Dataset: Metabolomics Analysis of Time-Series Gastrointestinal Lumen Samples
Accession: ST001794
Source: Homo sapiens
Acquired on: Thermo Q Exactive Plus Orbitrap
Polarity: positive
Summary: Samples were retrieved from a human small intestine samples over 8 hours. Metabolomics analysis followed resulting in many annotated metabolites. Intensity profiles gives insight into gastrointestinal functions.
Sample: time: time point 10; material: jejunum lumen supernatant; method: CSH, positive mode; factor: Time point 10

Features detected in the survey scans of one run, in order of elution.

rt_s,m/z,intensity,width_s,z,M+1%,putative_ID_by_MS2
31,242.1549,3.4e6,2,1,16,C16H20NO+
31,510.3557,3.0e6,2,-,-,
31,969.5818,1.8e6,2,1,61,
31,358.2602,7.8e6,2,1,24,
32,493.3658,1.6e6,2,1,37,
32,495.3813,1.4e6,3,-,-,
32,470.2897,1.3e6,2,1,27,
33,328.2496,2.5e6,2,1,19,
33,534.3483,4.1e6,2,1,31,
33,178.1234,1.8e6,2,1,12,C11H16NO+
33,316.2496,1.4e6,2,1,20,
33,340.2320,1.4e6,2,1,20,
34,466.3007,7.7e6,2,1,28,C26H44NO4S+
34,228.1968,6.8e6,3,1,13,C13H26NO2+
34,501.3378,6.6e6,2,1,28,
34,484.3113,3.5e6,2,1,26,Taurolithocholic acid; C26H45NO5S [M+H]+
34,273.2548,2.8e6,3,1,14,
34,207.1423,1.5e6,2,-,-,C10H23O2S+
34,322.2390,1.3e6,2,1,21,
34,130.1596,1.4e6,8,-,-,C8H20N+
35,384.2759,1.5e6,3,1,18,
35,387.1816,8.1e6,2,1,25,
35,404.2084,8.0e6,2,1,25,C22H30NO6+
35,330.2652,1.2e6,2,-,-,
35,366.2653,1.1e6,3,-,-,
36,432.3124,3.5e8,2,1,29,C26H42NO4+
36,414.3017,2.5e8,2,1,29,C26H40NO3+
36,899.6395,1.1e8,2,1,59,C52H87N2O10+
36,467.3496,7.3e7,2,1,29,C26H47N2O5+
36,472.3050,2.5e7,3,1,28,
36,494.3606,6.0e6,4,1,21,
36,496.3845,5.6e6,5,-,-,
36,339.2695,2.3e6,2,-,-,
36,919.1137,1.2e6,2,2,68,
36,916.6663,3.5e6,2,1,56,C52H90N3O10+
36,449.3393,1.9e6,2,-,-,
36,1348.9548,1.8e6,2,1,83,
36,379.2970,1.2e6,4,-,-,
37,304.1767,4.8e6,2,1,13,
38,495.3811,1.8e7,5,-,-,C28H51N2O5+
38,342.2652,1.5e7,2,1,19,CAR 12:1; C19H35NO4 [M+H]+
38,921.6215,5.3e7,2,1,59,C52H86N2NaO10+
38,937.5873,1.6e6,2,1,64,
38,508.3766,1.4e6,4,-,-,
38,450.3230,4.3e8,2,1,29,C26H44NO5+
38,916.6664,4.3e6,2,1,53,C52H90N3O10+
39,158.1546,3.8e7,2,1,10,
39,141.0010,3.8e6,3,-,-,
39,484.3652,1.7e6,2,1,34,C27H50NO6+
39,426.3231,1.7e6,2,-,-,
40,386.2917,1.9e7,2,1,23,CAR 14:1;O; C21H39NO5 [M+H]+
40,392.2811,4.2e6,2,1,29,
41,368.2811,1.1e7,2,1,23,CAR 14:2; C21H37NO4 [M+H]+
41,302.1223,1.3e6,2,1,17,
41,508.3655,1.2e6,2,1,31,
41,410.2919,1.6e6,4,1,26,CAR 16:3;O; C23H39NO5 [M+H]+
41,130.1596,1.4e6,4,-,-,C8H20N+
42,356.2811,1.7e7,2,1,21,CAR 13:1; C20H37NO4 [M+H]+
42,274.2753,5.7e6,2,1,17,
42,382.2968,8.4e6,2,1,25,CAR 15:2; C22H39NO4 [M+H]+
42,484.3653,1.9e6,2,1,28,C27H50NO6+
43,344.2810,4.8e6,2,1,24,
44,341.2813,4.5e7,2,1,21,
44,141.0010,4.0e6,9,-,-,
44,428.3864,2.6e6,2,1,27,C24H50N3O3+
44,442.4021,2.0e6,2,1,28,
45,478.2949,3.4e6,1,-,-,
45,237.1860,1.3e6,2,-,-,
46,358.2966,4.2e7,1,1,21,CAR 13:0; C20H39NO4 [M+H]+
46,370.2967,3.6e7,2,1,23,CAR 14:1; C21H39NO4 [M+H]+
46,468.3104,1.8e7,1,1,24,LPC 14:0; C22H46NO7P [M+H]+
46,412.3074,9.1e6,2,1,24,CAR 16:2;O; C23H41NO5 [M+H]+
46,394.2968,6.5e6,2,1,27,CAR 16:3; C23H39NO4 [M+H]+
46,360.3126,4.0e6,2,-,-,
46,332.2809,3.8e6,2,-,-,C18H38NO4+
46,214.2533,3.3e6,1,1,15,
46,191.1802,2.4e6,2,-,-,
46,492.3106,2.1e6,2,-,-,
46,298.2753,1.7e6,1,1,14,
46,438.3233,1.5e6,2,-,-,
46,353.2702,1.4e6,2,-,-,
46,230.2488,1.4e6,3,-,-,
46,392.2803,1.4e6,2,1,23,
46,414.3245,1.3e6,2,-,-,
46,316.2858,1.2e6,2,-,-,
51,141.0010,3.8e6,14,1,7,
51,370.2967,5.1e6,4,1,21,CAR 14:1; C21H39NO4 [M+H]+
53,130.1598,1.2e6,3,-,-,C8H20N+
55,518.3264,8.5e6,7,1,28,LPC 18:3; C26H48NO7P [M+H]+
55,542.3266,4.3e6,6,1,27,LPC 20:5; C28H48NO7P [M+H]+
56,468.3106,1.0e7,4,1,25,LPC 14:0; C22H46NO7P [M+H]+
62,516.3083,4.1e6,5,1,28,
63,494.3261,5.8e7,5,1,26,
63,304.3012,6.7e6,4,1,23,C21H38N+
63,372.3123,2.7e6,4,1,23,
63,308.2573,1.4e6,4,1,21,
63,422.3282,1.4e6,5,1,21,
63,422.3758,1.1e6,4,1,26,
64,286.2753,1.5e7,4,1,19,
64,268.2647,7.5e6,4,1,19,C17H34NO+
65,544.3420,7.5e7,4,1,31,LPC 20:4; C28H50NO7P [M+H]+
65,696.4194,1.6e7,4,1,38,
65,701.3747,1.1e7,4,1,39,
65,520.3419,8.8e7,4,1,29,C26H50NO7P [M+H]+
65,355.2857,2.6e6,4,1,18,C21H39O4+
65,1220.7092,1.5e6,3,1,53,
65,568.3422,2.6e7,8,1,35,LPC 22:6; C30H50NO7P [M+H]+
65,542.3241,4.8e6,4,1,27,C26H50NO7P [M+Na]+
66,130.1596,1.6e6,13,-,-,C8H20N+
67,590.3241,2.8e6,5,1,32,
67,130.1596,1.6e6,5,-,-,C8H20N+
68,358.2026,1.5e6,3,1,25,C21H28NO4+
69,701.3746,1.6e7,4,1,38,
69,504.3078,1.2e6,4,1,29,
69,1244.7097,1.2e6,3,1,61,
70,544.3420,6.2e7,4,1,33,LPC 20:4; C28H50NO7P [M+H]+
70,482.3260,1.9e7,4,1,26,
70,566.3242,4.4e6,4,1,29,
70,355.2857,1.8e6,5,1,26,C21H39O4+
70,696.4194,1.9e7,4,1,40,
70,570.3580,3.2e6,3,1,33,LPC 22:5; C30H52NO7P [M+H]+
71,520.3419,1.5e8,3,1,29,LPC 18:2; C26H50NO7P [M+H]+
71,141.0010,3.7e6,9,-,-,
71,1220.7091,2.3e6,3,1,66,
71,130.0829,1.5e6,3,-,-,
71,542.3240,1.1e7,4,1,29,C26H50NNaO7P+
71,398.3281,5.8e6,4,1,24,C23H44NO4 [M]+
74,149.0239,1.1e6,4,1,9,C8H5O3+
76,570.3584,1.8e6,6,1,33,LPC 22:5; C30H52NO7P [M+H]+
77,546.3578,2.1e7,4,1,32,C28H53NO7P+
77,568.3401,1.9e6,4,1,32,C28H52NNaO7P+
77,508.3419,3.6e6,4,1,30,
77,130.1596,1.7e6,8,1,10,C8H20N+
78,466.2948,5.2e6,3,1,25,LPE 17:1; C22H44NO7P [M+H]+
79,496.3418,1.1e8,3,1,26,C24H51NO7P+
79,518.3239,1.1e7,3,1,27,C24H50NNaO7P+
79,298.3481,3.6e6,4,1,22,C20H44N+
79,1013.6595,1.7e6,2,1,54,C48H100N2NaO14P2+
79,124.0830,1.2e6,3,-,-,
81,424.3438,8.4e6,4,1,27,C25H46NO4+
81,356.2810,5.1e6,3,1,19,C20H38NO4+
81,384.3124,2.3e6,3,1,25,
81,400.3074,4.2e6,3,1,24,
81,444.3338,2.0e6,3,1,27,
84,546.3577,1.6e7,4,1,31,LPC 20:3; C28H52NO7P [M+H]+
84,539.3214,1.0e7,2,1,30,
84,141.0010,3.7e6,6,1,7,
84,562.3977,2.6e6,2,1,32,
84,568.3397,1.6e6,2,1,34,C28H52NO7P [M+Na]+
84,1034.6563,2.5e6,1,1,54,
84,534.3658,1.1e7,3,1,29,
84,355.2856,2.6e6,3,-,-,C21H39O4+
85,1261.3232,1.2e6,4,2,154,
85,515.3139,1.2e6,5,-,-,
86,1015.6663,1.2e6,6,-,-,
86,991.6770,5.3e7,3,1,55,C48H101N2O14P2+
86,478.3319,2.6e6,3,1,40,
86,496.5574,2.3e6,5,-,-,
86,493.3049,2.2e6,4,-,-,
86,499.4080,2.2e6,2,-,-,
86,698.4350,1.8e6,3,-,-,
87,496.3416,1.8e9,4,1,28,
87,124.0829,1.8e7,4,-,-,
87,124.0858,1.3e7,4,-,-,
87,124.3336,4.9e6,4,-,-,
87,124.3365,3.2e6,4,-,-,
87,497.1388,1.4e6,3,-,-,
87,497.5403,1.3e6,3,-,-,
87,184.0740,2.1e6,4,-,-,C5H15NO4P+
87,1508.9913,1.9e6,3,1,103,
87,1262.3258,1.5e6,4,-,-,
87,1010.6511,1.3e6,4,2,97,
87,522.3572,6.5e7,4,1,31,C26H53NO7P+
87,141.0009,3.9e6,6,-,-,
87,1017.6941,3.5e6,3,1,54,
87,1014.1605,2.1e6,5,-,-,
88,1013.6591,7.4e6,6,1,58,C48H100N2NaO14P2+
88,454.2947,1.7e6,3,-,-,LPE 16:0; C21H44NO7P [M+H]+
88,765.9911,1.5e6,6,2,106,
89,518.3236,2.4e7,7,1,26,
89,544.3400,1.7e6,3,1,30,
90,130.1595,1.8e6,7,-,-,C8H20N+
91,1034.6565,2.3e6,3,1,50,
91,539.3211,1.4e7,3,1,31,
91,534.3658,1.2e7,3,1,31,
91,141.0009,3.9e6,3,-,-,
91,562.3974,3.2e6,3,1,31,
91,355.2856,2.6e6,3,1,24,C21H39O4+
91,263.2380,1.3e6,3,1,18,
94,375.3231,4.1e6,3,1,22,C20H43N2O4+
94,332.3325,1.0e7,3,1,23,C23H42N [M]+
94,698.4348,2.1e6,3,1,36,
94,703.3904,1.6e6,3,1,38,
96,522.3575,1.9e8,3,1,29,LPC 18:1; C26H52NO7P [M+H]+
96,544.3395,1.7e7,3,1,29,LPC 18:1; C26H52NO7P [M+Na]+
96,1065.6908,2.3e6,3,1,71,
96,130.5868,2.0e6,3,-,-,
96,130.5899,1.4e6,3,-,-,
97,400.3450,4.9e6,3,1,28,
97,590.4284,2.6e6,3,1,40,
97,530.4074,1.8e6,4,1,34,
97,546.4022,1.3e7,4,1,30,C29H56NO8+
97,121.0652,4.5e6,2,-,-,C8H9O+
97,141.0009,4.1e6,4,-,-,
97,183.1023,3.6e6,4,-,-,
98,326.2702,4.9e7,4,1,20,C19H36NO3+
98,502.3756,4.3e7,3,1,30,
98,354.3016,2.5e7,4,1,23,C21H40NO3+
98,331.2256,1.7e7,4,1,22,
98,470.3855,2.0e6,4,1,26,
98,639.4619,1.8e6,2,1,47,
98,480.3101,1.2e6,3,-,-,
98,370.2966,3.4e8,4,1,23,C21H40NO4+
98,414.3229,2.9e8,3,1,26,C23H44NO5+
98,458.3493,1.4e8,3,1,28,
98,398.3279,9.1e7,4,1,25,
98,442.3543,4.3e7,4,1,27,C25H48NO5+
98,397.2963,3.0e7,3,1,24,C23H41O5+
98,486.3808,1.4e7,4,1,32,C27H52NO6+
98,375.2518,1.3e7,3,1,25,
98,227.1286,1.3e7,3,1,16,C12H19O4+
98,353.2699,9.0e6,3,1,25,C21H37O4+
98,440.3750,6.4e6,4,1,25,
98,419.2781,6.4e6,4,1,28,
98,484.4016,5.4e6,4,1,32,
98,271.1551,3.8e6,3,1,15,
98,441.3224,3.2e6,3,1,39,
98,463.3045,3.1e6,3,1,24,
98,426.3593,2.6e6,4,1,30,
98,498.4172,2.6e6,4,1,28,
98,165.0917,2.0e6,3,-,-,
98,548.3732,2.0e6,3,1,31,
98,384.3121,1.9e6,5,1,27,
98,528.4271,1.3e6,4,1,36,
99,454.3910,2.7e6,5,1,31,
99,130.1596,2.1e6,11,-,-,C8H20N+
101,375.3231,3.5e6,3,1,21,
103,502.3413,1.7e6,3,1,32,
104,141.0010,3.8e6,6,-,-,
105,375.2521,8.6e6,4,1,22,
107,426.3593,3.2e7,3,1,28,CAR 18:1; C25H47NO4 [M+H]+
107,548.3733,2.9e6,3,1,29,
108,510.3574,5.4e7,3,1,28,
108,532.3394,5.4e6,3,1,28,
109,324.2910,4.2e6,3,1,22,
109,141.0010,4.1e6,24,-,-,
112,384.3124,7.8e6,5,1,26,C22H42NO4+
112,412.3438,3.7e6,5,1,30,
112,472.3652,3.1e6,5,1,30,C26H50NO6+
112,368.3174,1.4e6,5,1,22,
112,340.2860,1.3e6,5,1,23,C20H38NO3+
113,428.3388,6.7e6,5,1,26,C24H46NO5+
113,456.3701,2.0e6,5,1,31,
113,351.2519,1.3e6,3,1,19,
113,536.3817,1.6e6,3,1,28,
113,541.3371,1.5e6,3,1,36,
114,326.3795,4.6e6,3,1,25,
118,530.3500,1.8e6,3,1,36,C31H48NO6+
119,351.2521,4.9e6,3,1,20,
121,425.2679,2.5e6,3,1,32,
122,524.3734,8.1e6,4,1,30,LPC 18:0; C26H54NO7P [M+H]+
122,536.3818,1.6e6,3,1,28,
122,541.3371,1.6e6,3,1,28,
125,130.1596,2.2e6,24,-,-,C8H20N+
127,377.2678,1.8e7,3,1,21,
127,355.2858,5.4e6,3,1,24,
127,739.5328,4.4e6,3,1,43,
127,372.3124,2.8e6,3,1,23,MG 18:2; C21H38O4 [M+NH4]+
127,263.2382,2.1e6,3,1,19,C18H31O+
127,734.5775,2.0e6,3,1,48,
127,337.2751,1.7e6,3,1,23,C21H37O3+
127,762.6091,2.4e6,4,1,50,
128,368.3539,2.3e6,3,1,26,C23H46NO2+
129,401.2679,5.9e6,3,1,26,
129,396.3125,1.4e6,3,1,25,
131,130.1596,2.5e6,10,-,-,C8H20N+
133,546.3551,2.4e7,4,1,29,LPC 18:0; C26H54NO7P [M+Na]+
133,524.3732,3.6e8,4,1,29,
133,141.0009,4.1e6,2,1,8,
133,131.0906,3.9e6,4,-,-,
133,131.0934,2.7e6,4,-,-,
133,1047.7404,1.5e6,3,1,61,C52H109N2O14P2+
134,734.5769,3.0e6,3,1,45,
134,372.3122,2.2e7,3,1,22,MG 18:2; C21H38O4 [M+NH4]+
134,377.2676,2.2e7,3,1,22,
134,355.2856,1.3e7,3,1,24,
134,263.2381,7.1e6,3,1,17,C18H31O+
134,337.2749,2.9e6,3,1,30,C21H37O3+
134,245.2274,2.3e6,3,1,17,C18H29+
134,429.3340,1.6e6,3,1,20,
135,451.3158,1.4e6,4,1,26,
135,762.6089,1.3e6,4,1,49,
135,398.3280,1.2e6,6,1,26,C23H44NO4+
135,739.5328,1.3e6,5,1,53,
137,482.3260,3.0e6,4,1,28,
139,360.3639,1.9e6,3,1,30,C25H46N [M]+
142,451.3161,2.8e6,3,1,28,
142,550.3892,1.6e6,4,1,28,LPC 20:1; C28H56NO7P [M+H]+
142,429.3340,1.2e6,3,1,30,
145,365.2678,1.5e6,4,1,26,
146,428.3753,1.8e6,4,1,23,
147,141.0010,4.1e6,29,-,-,
149,186.0589,3.2e6,29,-,-,
152,353.2678,2.2e6,2,1,20,
155,346.2756,1.4e6,3,1,21,
155,373.2129,1.7e6,3,1,23,
161,353.2677,5.8e6,3,1,22,
161,130.1596,2.8e6,7,-,-,C8H20N+
161,331.2857,1.5e6,3,1,19,
161,679.4211,1.4e6,3,1,45,
164,379.2834,1.0e8,3,1,24,
164,357.3014,2.8e7,3,1,23,MG 18:1; C21H40O4 [M+H]+
164,339.2908,9.0e6,3,1,23,C21H39O3+
164,374.3281,6.4e6,3,1,26,MG 18:1; C21H40O4 [M+NH4]+
164,265.2538,4.6e6,3,1,19,C18H33O+
164,141.0010,4.2e6,2,-,-,
165,743.5641,1.3e7,5,1,46,
165,735.5779,7.5e6,3,1,48,C42H80NaO8+
165,738.6090,7.3e6,4,1,47,
165,742.5673,2.8e6,5,-,-,
165,737.6126,1.6e6,4,-,-,
166,766.6405,1.3e6,3,1,51,
168,130.1596,3.1e6,8,-,-,C8H20N+
170,447.2711,1.5e6,2,1,26,
170,130.1596,2.7e6,4,-,-,C8H20N+
171,236.0728,1.3e6,4,1,11,
171,743.5639,1.7e7,3,1,45,
171,765.5460,4.2e6,5,1,43,
171,742.5670,3.6e6,3,-,-,
172,379.2832,3.8e8,3,1,24,
172,357.3013,1.2e8,3,1,24,MG 18:1; C21H40O4 [M+H]+
172,374.3281,1.0e8,2,1,24,MG 18:1; C21H40O4 [M+NH4]+
172,339.2907,3.1e7,3,1,24,C21H39O3+
172,735.5776,2.3e7,3,1,47,
172,265.2537,2.2e7,3,1,23,C18H33O+
172,738.6088,1.8e7,3,1,46,
172,554.4219,7.7e6,3,2,79,
172,395.2571,4.5e6,3,1,20,
172,247.2431,4.1e6,2,1,21,C18H31+
172,732.5690,3.9e6,3,2,104,
172,737.6126,3.6e6,3,-,-,
172,140.0687,1.6e6,4,-,-,
172,737.0638,1.6e6,2,1,15,
172,787.5193,1.6e6,3,1,43,
172,283.2644,1.4e6,3,1,17,
174,141.0010,4.4e6,4,-,-,
174,447.2711,1.6e6,3,1,23,
175,228.1969,5.5e6,2,1,13,C13H26NO2+
175,408.3101,4.8e6,2,1,25,
175,431.3860,1.6e7,2,1,26,
175,226.1811,2.7e6,2,1,16,
175,473.4333,2.0e6,3,1,32,
175,487.4490,1.6e6,2,1,32,
175,270.2439,1.4e6,3,1,17,C16H32NO2+
181,546.4027,1.5e6,2,1,34,
181,518.3710,1.3e6,2,1,29,
182,431.3860,1.3e7,2,1,27,C24H51N2O4+
182,473.4333,2.1e6,2,1,26,
182,487.4489,1.5e6,2,1,35,
183,228.1968,5.1e6,3,1,16,C13H26NO2+
183,408.3101,4.3e6,2,1,25,
183,244.1918,2.1e6,3,1,16,C13H26NO3+
183,226.1811,1.5e6,3,1,12,
184,367.2833,2.5e7,2,1,22,
184,345.3014,1.1e7,2,1,22,
184,362.3279,5.6e6,2,1,21,C20H44NO4+
184,719.5637,4.9e6,2,1,43,
184,327.2907,3.8e6,2,1,24,C20H39O3+
184,714.6087,3.7e6,2,1,40,
184,711.5775,3.1e6,2,1,44,
184,741.5457,1.5e6,2,1,38,
184,718.5668,1.3e6,2,-,-,
184,742.6400,1.1e6,3,1,63,
184,214.0859,1.7e6,4,-,-,
190,130.1596,4.8e6,19,-,-,C8H20N+
190,436.3438,3.2e6,7,1,30,
190,141.0010,4.8e6,15,-,-,
191,489.2819,3.8e6,5,1,23,
191,284.2960,4.5e6,2,1,21,
191,474.3152,1.5e6,2,1,29,
192,381.3014,7.4e7,2,1,25,C23H41O4+
192,399.3121,7.6e6,3,1,21,C23H43O5+
192,236.0729,1.6e6,3,-,-,
192,421.2939,2.5e8,3,1,25,
192,416.3388,1.3e8,3,1,24,C23H46NO5+
192,819.5994,1.1e7,3,1,43,
192,437.2681,3.9e6,3,1,26,
192,479.2530,2.3e6,3,1,24,
192,140.0688,1.4e6,3,-,-,
193,339.2908,1.2e7,3,1,21,C21H39O3+
193,845.5967,1.4e6,2,1,42,
193,149.0239,3.0e6,4,-,-,C8H5O3+
194,444.3699,3.9e6,5,1,27,
195,436.3438,1.2e7,3,1,29,
195,478.3910,5.0e6,3,1,30,C29H52NO4+
195,492.4068,3.5e6,3,1,35,
196,336.2911,1.4e6,2,1,24,
196,149.0240,4.5e6,3,-,-,C8H5O3+
196,453.3204,2.0e6,2,1,28,
196,332.2938,1.7e6,2,1,24,
